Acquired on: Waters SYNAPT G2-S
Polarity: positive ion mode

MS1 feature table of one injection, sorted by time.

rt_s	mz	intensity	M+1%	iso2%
447	216.124	2.6e2	-	-
447	145.028	2.1e2	-	-
447	139.070	1.6e2	-	-
448	111.961	4.3e2	-	-
448	170.089	4.0e2	-	-
449	179.059	4.1e2	-	-
449	986.393	2.5e2	-	-
449	696.463	2.3e2	-	-
450	413.272	3.6e2	-	-
451	284.235	4.3e2	-	-
451	158.184	4.0e2	-	-
451	208.940	2.9e2	-	-
452	204.115	3.8e2	-	-
452	192.944	3.5e2	-	-
452	231.116	1.8e2	-	-
452	121.095	1.2e2	-	-
455	140.063	2.5e2	-	-
456	149.017	2.5e2	-	-
456	268.908	1.9e2	-	-
458	117.928	2.5e2	-	-
458	118.025	1.6e2	-	-
458	135.986	1.4e2	-	-
458	83.078	1.4e2	-	-
459	114.964	3.5e2	-	-
459	177.122	2.4e2	-	-
461	285.129	2.8e2	-	-
463	199.092	4.8e2	-	-
463	111.961	2.8e2	-	-
463	137.958	2.7e2	-	-
463	131.944	2.5e2	-	-
463	218.925	1.6e2	-	-
463	144.076	1.5e2	-	-
466	245.111	3.3e2	-	-
466	91.047	1.5e2	-	-
468	285.243	1.2e2	-	-
470	267.155	2.4e2	-	-
470	279.865	1.9e2	-	-
472	182.186	3.0e2	-	-
472	195.905	2.1e2	-	-
474	233.072	1.7e2	-	-
476	227.123	4.6e2	-	-
476	261.129	2.8e2	-	-
476	174.143	2.0e2	-	-
479	219.135	3.9e2	-	-
479	163.033	2.4e2	-	-
479	122.956	2.2e2	-	-
479	139.956	1.9e2	-	-
479	231.119	1.4e2	-	-
480	114.959	2.9e2	-	-
480	181.101	2.7e2	-	-
480	131.923	2.3e2	-	-
480	139.000	2.2e2	-	-
480	171.113	1.1e2	-	-
481	258.148	3.1e2	-	-
481	167.911	2.2e2	-	-
481	138.965	2.0e2	-	-
481	149.017	1.8e2	-	-
481	217.954	1.7e2	-	-
482	97.954	2.4e2	-	-
482	140.991	2.0e2	-	-
484	89.932	4.1e2	-	-
484	111.961	2.0e2	-	-
485	312.327	4.0e2	-	-
485	293.113	2.0e2	-	-
485	267.118	1.0e2	-	-
487	97.984	4.5e2	-	-
487	91.013	2.7e2	-	-
487	171.058	2.7e2	-	-
487	135.985	2.0e2	-	-
488	199.176	3.6e2	-	-
489	192.141	3.3e2	-	-
489	116.969	2.9e2	-	-
492	268.909	3.2e2	-	-
492	158.090	2.7e2	-	-
492	161.005	1.7e2	-	-
494	142.960	4.4e2	-	-
494	117.084	3.9e2	-	-
494	345.190	3.5e2	-	-
494	235.044	2.8e2	-	-
494	145.029	2.6e2	-	-
494	114.085	1.3e2	-	-
495	118.080	2.9e2	-	-
495	165.987	2.3e2	-	-
495	105.063	2.2e2	-	-
495	140.987	2.2e2	-	-
496	175.128	3.2e2	-	-
496	366.143	2.8e2	-	-
498	214.138	2.3e2	-	-
499	285.298	2.1e2	-	-
499	169.082	2.0e2	-	-
499	267.122	1.2e2	-	-
500	158.955	3.2e2	-	-
500	146.974	2.4e2	-	-
500	101.957	1.9e2	-	-
500	182.960	1.7e2	-	-
501	181.928	2.6e2	-	-
501	241.880	2.1e2	-	-
502	127.972	3.3e2	-	-
502	109.962	2.2e2	-	-
505	117.952	1.4e2	-	-
507	174.143	3.5e2	-	-
507	105.947	2.9e2	-	-
507	269.101	2.2e2	-	-
507	135.074	2.2e2	-	-
507	253.140	1.5e2	-	-
509	109.094	2.6e2	-	-
509	140.063	2.3e2	-	-
509	317.050	1.8e2	-	-
510	183.107	4.3e2	-	-
510	195.095	3.4e2	-	-
510	185.111	3.1e2	-	-
510	192.944	2.8e2	-	-
510	233.111	2.4e2	-	-
510	227.031	2.3e2	-	-
510	112.960	1.7e2	-	-
512	170.092	4.6e2	-	-
512	111.961	2.9e2	-	-
512	119.078	2.4e2	-	-
512	209.923	2.2e2	-	-
512	91.047	2.2e2	-	-
512	258.052	2.2e2	-	-
513	269.058	2.3e2	-	-
514	197.124	3.2e2	-	-
514	149.017	2.7e2	-	-
514	181.928	2.5e2	-	-
514	161.007	2.3e2	-	-
514	218.152	2.0e2	-	-
514	149.091	2.0e2	-	-
514	111.038	1.8e2	-	-
514	110.002	1.8e2	-	-
518	236.980	4.2e2	-	-
519	268.022	3.2e2	-	-
519	192.936	1.7e2	-	-
521	140.955	2.3e2	-	-
521	145.030	1.8e2	-	-
522	155.065	5.0e2	-	-
522	127.026	3.6e2	-	-
522	109.962	2.2e2	-	-
522	152.054	2.0e2	-	-
523	102.006	5.0e2	-	-
523	265.140	4.0e2	-	-
523	181.104	2.2e2	-	-
523	163.034	2.1e2	-	-
524	99.505	4.3e2	-	-
524	231.118	2.2e2	-	-
524	176.923	2.2e2	-	-
526	282.038	3.2e2	-	-
526	269.136	2.9e2	-	-
526	161.055	2.7e2	-	-
526	139.032	2.5e2	-	-
526	209.110	2.4e2	-	-
526	171.112	1.6e2	-	-
527	101.052	4.4e2	-	-
527	161.072	4.3e2	-	-
527	296.014	3.0e2	-	-
527	216.125	2.2e2	-	-
527	209.113	1.5e2	-	-
527	123.074	1.5e2	-	-
530	191.936	4.2e2	-	-
530	367.173	2.7e2	-	-
530	201.883	2.7e2	-	-
530	227.124	2.6e2	-	-
530	179.084	2.5e2	-	-
532	230.888	4.0e2	-	-
532	197.123	3.7e2	-	-
532	317.052	2.2e2	-	-
533	192.157	4.1e2	-	-
533	158.090	3.5e2	-	-
533	109.015	2.6e2	-	-
533	327.201	2.4e2	-	-
533	193.117	1.9e2	-	-
533	191.097	1.2e2	-	-
535	219.051	3.5e2	-	-
535	165.985	1.6e2	-	-
535	183.096	1.6e2	-	-
535	118.080	1.6e2	-	-
535	104.063	1.5e2	-	-
536	357.172	3.0e2	-	-
536	217.953	2.9e2	-	-
536	111.037	2.3e2	-	-
536	182.130	1.9e2	-	-
537	251.016	3.8e2	-	-
537	172.971	3.5e2	-	-
537	255.154	2.7e2	-	-
537	261.107	1.6e2	-	-
538	91.047	3.8e2	-	-
538	167.102	2.8e2	-	-
538	293.108	2.1e2	-	-
538	153.122	2.0e2	-	-
540	94.958	4.4e2	-	-
540	308.205	4.0e2	-	-
540	183.089	1.9e2	-	-
540	161.007	1.8e2	-	-
542	175.106	2.7e2	-	-
542	114.084	2.2e2	-	-
542	204.112	2.0e2	-	-
543	236.164	4.8e2	-	-
543	179.063	3.3e2	-	-
543	140.062	3.0e2	-	-
543	192.144	2.3e2	-	-
